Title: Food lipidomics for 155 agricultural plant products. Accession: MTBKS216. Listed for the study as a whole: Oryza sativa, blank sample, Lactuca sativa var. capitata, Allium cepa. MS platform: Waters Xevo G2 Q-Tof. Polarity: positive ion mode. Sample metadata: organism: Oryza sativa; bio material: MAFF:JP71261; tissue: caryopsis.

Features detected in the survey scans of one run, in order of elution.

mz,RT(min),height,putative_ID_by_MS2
211.134,0.09,2.0e3,
146.982,0.12,1.9e3,
365.106,0.23,3.5e3,
211.134,0.25,2.8e3,
267.123,0.25,2.6e3,
251.128,0.25,1.8e3,
129.053,0.26,6.5e3,
301.141,0.26,3.6e3,
173.079,0.26,3.3e3,
183.103,0.26,2.3e3,
130.160,0.26,2.2e3,
151.098,0.27,7.4e3,
157.085,0.27,6.7e3,
225.111,0.27,2.6e3,
155.108,0.27,1.8e3,
211.096,0.27,1.8e3,
195.125,0.29,2.7e3,
135.104,0.29,2.6e3,
197.119,0.32,3.3e3,
172.134,0.32,2.9e3,
205.090,0.34,1.8e3,
163.134,0.34,2.6e3,
279.159,0.35,3.2e3,
171.150,0.39,3.8e3,
226.182,0.39,1.9e3,
205.145,0.41,4.7e3,
146.982,0.41,2.0e3,
351.217,0.43,3.5e3,
228.197,0.45,9.7e3,
211.132,0.54,2.1e3,
144.983,0.65,3.4e3,
211.134,0.74,2.3e3,
183.103,0.75,2.0e3,
211.135,1.01,2.3e3,
229.143,1.12,1.9e3,
183.102,1.17,2.3e3,
353.265,1.17,2.3e3,
316.284,1.23,1.5e4,
227.128,1.23,3.3e3,
211.133,1.25,2.1e3,
267.171,1.29,2.2e3,
298.273,1.30,1.9e4,C18H36NO2+
279.159,1.31,1.1e4,
149.024,1.31,6.3e3,
280.261,1.31,3.4e3,
490.293,1.36,1.9e3,
468.307,1.37,7.3e4,LPC 14:0; C22H46NO7P [M+H]+
205.086,1.37,3.6e3,
518.324,1.40,8.5e3,
426.260,1.43,2.2e3,
277.217,1.46,2.2e3,
269.247,1.47,2.0e3,
318.300,1.50,3.0e4,
279.232,1.50,1.6e4,
319.223,1.50,3.6e3,
295.226,1.53,5.8e3,
149.932,1.56,1.9e3,
281.246,1.57,2.7e3,
482.331,1.57,2.0e3,
269.251,1.59,2.2e3,
701.371,1.67,3.6e3,
696.414,1.68,3.1e3,
520.339,1.69,4.8e5,LPC 18:2; C26H50NO7P [M+H]+
542.320,1.69,1.2e4,
1039.668,1.69,4.8e3,
521.280,1.69,2.0e3,
558.295,1.70,4.1e3,
302.304,1.72,2.5e3,
478.293,1.75,2.8e4,LPE 18:2; C23H44NO7P [M+H]+
500.274,1.75,3.4e3,
297.243,1.80,1.3e4,
279.232,1.80,9.5e3,
228.198,1.80,2.0e3,
169.085,1.80,1.8e3,
279.160,1.84,3.6e3,
504.324,1.86,1.2e4,
496.340,1.89,6.5e5,C24H51NO7P+
518.322,1.89,1.5e4,
534.299,1.89,4.8e3,
534.364,1.93,4.6e3,
539.324,1.93,4.1e3,
454.293,1.95,2.6e4,LPE 16:0; C21H44NO7P [M+H]+
522.356,2.03,1.1e5,LPC 18:1; C26H52NO7P [M+H]+
544.338,2.03,3.4e3,
303.254,2.03,2.3e3,
325.236,2.03,3.5e3,
510.364,2.10,3.4e4,
515.318,2.10,1.8e4,
531.294,2.10,4.8e3,
281.250,2.10,2.2e3,
336.327,2.14,8.7e3,
228.200,2.15,3.5e3,
566.382,2.18,5.5e5,
588.364,2.18,1.1e4,
604.336,2.18,2.8e3,
624.433,2.18,2.1e3,
352.321,2.21,7.5e3,
475.303,2.24,2.2e3,
377.266,2.34,2.8e4,
372.311,2.34,2.8e4,
355.285,2.34,2.0e4,
263.237,2.34,9.5e3,
393.241,2.34,5.1e3,
245.227,2.34,2.2e3,
337.275,2.36,5.4e3,
524.370,2.41,3.2e4,LPC 18:0; C26H54NO7P [M+H]+
256.265,2.43,3.3e3,
228.196,2.50,2.1e3,
354.338,2.51,4.1e3,
353.266,2.56,1.9e4,
331.284,2.56,1.4e4,
683.541,2.56,5.7e3,
348.312,2.56,4.1e3,
369.239,2.56,2.6e3,
313.272,2.58,3.6e3,
543.350,2.59,2.0e3,
538.395,2.59,2.4e3,
228.194,2.64,1.9e3,
282.279,2.64,2.1e3,
211.134,2.66,2.1e3,
374.326,2.67,4.3e3,
379.281,2.68,8.4e3,
357.299,2.68,6.1e3,
279.160,2.72,3.5e3,
384.346,2.73,1.8e3,
147.931,2.75,3.0e3,
298.274,2.75,6.1e3,
149.931,2.76,3.3e3,
190.957,2.76,1.9e3,
188.958,2.77,2.1e3,
445.381,2.77,1.9e3,
228.196,2.78,2.3e4,
173.132,2.78,3.4e3,
244.191,2.78,3.2e3,
408.308,2.78,3.1e3,
226.180,2.78,2.6e3,
209.152,2.79,2.5e3,
279.160,2.82,2.1e3,
384.346,2.84,2.0e3,
408.307,2.92,2.7e3,
228.196,2.93,1.4e4,
244.191,2.93,5.9e3,
284.295,2.94,1.0e4,
183.103,2.96,2.4e3,
169.087,2.98,2.7e3,
439.318,3.00,3.2e3,
310.312,3.02,3.8e3,
211.133,3.04,2.0e3,
211.136,3.04,1.8e3,
381.297,3.05,3.6e3,
425.304,3.12,3.9e3,
325.309,3.18,2.0e3,
800.564,3.19,1.9e3,
429.238,3.20,3.6e3,
436.342,3.20,3.0e3,
391.283,3.21,1.4e5,
149.024,3.21,1.0e4,
413.265,3.21,1.0e4,
279.160,3.21,8.4e3,
423.327,3.21,4.6e3,
803.543,3.21,3.8e3,
422.325,3.21,2.4e3,
798.585,3.23,5.9e3,
449.336,3.23,3.6e3,
261.149,3.23,3.5e3,
167.035,3.23,3.4e3,
436.336,3.25,1.8e3,
371.314,3.26,1.3e4,
427.355,3.26,3.1e3,
407.367,3.31,3.1e3,
429.372,3.35,4.1e3,
445.366,3.35,2.7e3,
585.411,3.36,7.2e3,
413.267,3.36,2.1e3,
383.368,3.37,2.7e3,
580.456,3.37,6.7e3,
800.576,3.37,2.8e3,
802.587,3.39,2.3e3,
597.410,3.40,7.4e3,
592.454,3.40,7.1e3,
395.364,3.40,2.3e3,
338.341,3.44,1.3e5,
675.672,3.44,1.6e4,
594.473,3.49,2.7e4,C35H64NO6+
599.428,3.49,1.2e4,C35H60NaO6+
419.315,3.54,3.6e4,
410.317,3.57,2.6e4,
409.309,3.57,6.8e3,
519.221,3.57,4.3e3,
441.297,3.58,2.7e3,
399.346,3.63,9.7e3,
183.102,3.63,1.9e3,
416.374,3.65,2.2e3,
645.470,3.66,3.9e3,
433.332,3.69,2.9e3,
488.393,3.69,1.9e3,
876.558,3.70,4.2e3,
685.468,3.70,1.9e3,
663.485,3.72,2.0e3,
566.420,3.73,3.5e3,
